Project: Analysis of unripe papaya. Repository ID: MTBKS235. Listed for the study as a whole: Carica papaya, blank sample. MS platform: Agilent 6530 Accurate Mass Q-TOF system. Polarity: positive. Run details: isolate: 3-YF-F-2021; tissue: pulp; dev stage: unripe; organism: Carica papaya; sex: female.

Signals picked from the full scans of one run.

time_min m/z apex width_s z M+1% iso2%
27.11 223.987 1.6e3 13 - - -
27.14 249.184 2.0e3 7 - - -
27.14 171.147 1.3e3 6 - - -
27.17 387.176 1.5e3 6 - - -
27.17 640.341 2.0e3 7 - - -
27.20 258.277 3.6e3 5 - - -
27.24 252.996 1.7e3 5 - - -
27.25 128.022 1.3e3 20 - - -
27.26 223.988 1.6e3 6 - - -
27.27 250.998 2.4e3 7 - - -
27.27 107.070 1.3e3 34 - - -
27.36 59.051 1.5e3 6 - - -
27.37 228.194 2.1e3 7 - - -
27.39 223.987 1.8e3 18 - - -
27.42 143.000 2.0e3 81 - - -
27.44 230.246 1.3e3 16 - - -
27.46 270.169 1.3e3 14 - - -
27.47 128.023 1.5e3 7 - - -
27.50 240.130 1.4e3 6 - - -
27.53 252.121 1.5e3 6 - - -
27.55 256.223 1.6e3 2 - - -
27.56 127.023 4.1e3 194 - - -
27.56 394.286 1.6e3 5 - - -
27.56 376.258 1.5e3 7 - - -
27.61 223.990 1.6e3 3 - - -
27.61 171.147 1.5e3 13 - - -
27.63 236.220 3.0e3 7 - - -
27.63 256.226 2.0e3 11 - - -
27.67 168.049 2.6e3 142 - - -
27.73 171.147 1.5e3 16 - - -
27.74 228.195 1.8e3 6 - - -
27.77 433.238 4.2e3 5 - - -
27.77 447.254 1.5e3 5 - - -
27.78 453.164 1.6e3 3 - - -
27.79 473.262 2.4e3 5 - - -
27.80 182.968 1.4e3 3 - - -
27.80 223.988 1.5e3 11 - - -
27.87 616.342 1.4e3 9 - - -
27.91 228.193 1.6e3 9 - - -
27.94 112.007 1.7e3 54 - - -
27.95 237.182 1.4e3 4 - - -
27.99 130.134 1.4e3 3 - - -
28.00 59.052 1.3e3 20 - - -
28.00 69.071 1.8e3 6 - - -
28.01 285.154 3.2e3 7 - - -
28.02 478.291 2.3e3 4 1 33 -
28.03 199.168 3.5e3 7 1 22 -
28.07 194.117 1.9e3 7 - - -
28.07 228.194 1.6e3 21 - - -
28.15 111.010 1.5e3 26 - - -
28.19 223.988 1.5e3 19 - - -
28.28 240.135 1.3e3 4 - - -
28.34 228.193 1.7e3 14 - - -
28.34 182.965 1.3e3 2 - - -
28.36 185.116 1.3e3 6 - - -
28.44 107.071 1.4e3 10 - - -
28.45 171.148 1.9e3 14 - - -
28.51 496.336 2.1e3 7 1 37 -
28.54 258.277 2.6e3 5 - - -
28.54 117.091 1.3e3 8 - - -
28.55 270.169 1.4e3 5 - - -
28.60 59.051 1.4e3 11 - - -
28.61 228.195 1.8e3 26 - - -
28.63 112.119 2.4e3 6 - - -
28.63 217.178 3.4e3 7 - - -
28.65 301.131 1.4e3 7 - - -
28.66 69.070 3.8e3 6 - - -
28.66 129.126 2.0e3 9 - - -
28.70 171.150 1.5e3 2 - - -
28.70 534.252 1.3e3 6 - - -
28.77 143.001 1.3e3 7 - - -
28.78 163.037 1.8e3 5 - - -
28.80 454.290 2.7e3 5 - - -
28.80 237.112 1.4e3 7 - - -
28.81 163.130 3.9e3 4 - - -
28.81 125.986 2.5e3 7 - - -
28.85 143.003 1.4e3 2 - - -
28.86 353.268 1.6e3 4 - - -
28.90 399.356 1.6e3 5 - - -
28.91 353.266 2.1e3 4 - - -
28.91 532.344 2.5e3 5 - - -
28.91 537.302 1.7e3 5 - - -
28.96 189.111 1.4e3 6 - - -
28.97 171.100 3.1e3 7 - - -
28.97 195.103 2.2e3 5 - - -
28.98 129.054 2.6e3 6 - - -
28.98 111.042 1.8e3 7 - - -
28.98 223.987 1.5e3 10 - - -
28.99 143.000 1.7e3 31 - - -
28.99 225.090 1.7e3 6 - - -
29.00 172.100 1.6e3 8 - - -
29.00 171.147 1.8e3 74 - - -
29.00 215.162 1.3e3 6 - - -
29.01 228.193 1.5e3 3 - - -
29.01 240.129 1.5e3 6 - - -
29.03 125.986 2.2e3 51 - - -
29.04 164.078 1.5e3 6 - - -
29.12 231.157 1.6e3 5 - - -
29.19 112.006 1.5e3 32 - - -
29.19 223.988 1.4e3 2 - - -
29.21 270.169 1.3e3 2 - - -
29.22 228.194 1.6e3 13 - - -
29.22 237.183 1.6e3 8 - - -
29.23 228.195 1.6e3 17 - - -
29.24 281.048 1.4e3 3 - - -
29.25 315.091 2.1e3 7 - - -
29.25 332.118 3.0e3 5 - - -
29.25 298.080 1.7e3 4 - - -
29.28 281.051 1.4e3 3 - - -
29.29 224.062 1.3e3 3 - - -
29.29 414.224 1.6e3 4 - - -
29.29 522.355 2.6e3 6 - - -
29.29 302.231 1.5e3 8 - - -
29.37 537.377 1.9e3 7 2 78 -
29.39 221.117 4.1e3 6 - - -
29.39 172.096 1.4e3 10 - - -
29.45 341.351 1.3e3 8 - - -
29.46 59.051 1.3e3 3 - - -
29.47 286.308 2.6e3 5 - - -
29.47 112.006 1.3e3 22 - - -
29.49 200.199 4.0e3 6 1 19 -
29.51 107.070 1.3e3 36 - - -
29.54 493.852 4.1e3 7 2 37 -
29.54 280.261 2.6e3 6 - - -
29.55 171.145 1.4e3 1 - - -
29.56 522.359 1.3e3 3 - - -
29.57 435.248 1.3e3 9 - - -
29.57 118.086 1.3e3 6 - - -
29.58 253.180 2.1e3 4 - - -
29.62 59.051 1.3e3 3 - - -
29.62 172.096 1.3e3 10 - - -
29.64 472.340 2.1e3 7 2 29 -
29.67 280.261 2.4e3 5 - - -
29.68 523.356 2.5e3 6 - - -
29.69 320.240 1.4e3 3 - - -
29.70 199.167 1.8e3 26 - - -
29.71 440.811 1.5e3 7 - - -
29.75 223.987 1.3e3 7 - - -
29.76 236.220 2.1e3 6 - - -
29.77 219.193 3.7e3 6 - - -
29.79 428.313 2.7e3 8 - - -
29.80 418.798 1.9e3 6 - - -
29.80 836.587 1.8e3 6 1 42 -
29.82 428.316 2.5e3 4 - - -
29.82 125.986 1.7e3 33 - - -
29.83 149.058 3.7e3 6 - - -
29.83 419.306 1.6e3 8 - - -
29.84 268.161 1.9e3 7 - - -
29.84 284.184 2.5e3 7 - - -
29.84 197.095 1.8e3 4 - - -
29.85 199.167 1.5e3 16 - - -
29.85 172.095 1.4e3 2 - - -
29.85 130.158 1.6e3 3 - - -
29.88 320.241 1.5e3 6 - - -
29.90 793.565 1.9e3 7 - - -
29.92 792.562 3.9e3 7 - - -
29.92 396.786 2.3e3 6 - - -
29.94 127.107 2.2e3 2 - - -
29.99 112.006 1.4e3 25 - - -
30.00 344.312 1.5e3 5 1 28 -
30.01 383.285 3.7e3 6 - - -
30.01 356.349 1.4e3 3 - - -
30.02 279.157 1.4e3 3 - - -
30.02 59.054 1.3e3 10 - - -
30.02 168.049 2.3e3 25 - - -
30.02 172.095 1.3e3 5 - - -
30.02 383.787 1.6e3 5 - - -
30.04 471.336 1.4e3 14 - - -
30.06 437.371 1.3e3 6 1 41 -
30.07 107.070 1.4e3 8 - - -
30.09 427.815 1.3e3 3 - - -
30.09 293.209 2.2e3 5 - - -
30.10 705.514 3.3e3 6 - - -
30.13 405.292 3.7e3 5 - - -
30.13 419.305 2.1e3 6 - - -
30.13 427.315 1.8e3 6 - - -
30.13 355.228 1.3e3 4 - - -
30.14 304.295 1.3e3 4 - - -
30.15 114.091 2.2e3 53 - - -
30.17 229.142 3.0e3 6 - - -
30.22 714.547 1.3e3 33 - - -
30.29 270.170 1.4e3 2 - - -
30.30 356.350 3.0e3 10 - - -
30.34 199.167 1.4e3 25 - - -
30.35 449.329 1.3e3 3 - - -
30.37 267.173 3.0e3 5 - - -
30.37 267.170 2.8e3 3 - - -
30.38 405.298 1.7e3 9 - - -
30.39 172.095 1.7e3 5 - - -
30.41 270.165 1.4e3 2 - - -
30.42 279.229 2.5e3 6 - - -
30.44 449.324 1.3e3 11 2 62 -
30.48 427.312 1.5e3 13 - - -
30.50 296.256 1.4e3 13 - - -
30.55 529.410 3.5e3 8 - - -
30.58 405.298 1.4e3 16 - - -
30.59 207.170 1.4e3 1 - - -
30.61 316.278 1.8e3 6 - - -
30.62 270.169 1.6e3 14 - - -
30.62 172.096 1.5e3 14 - - -
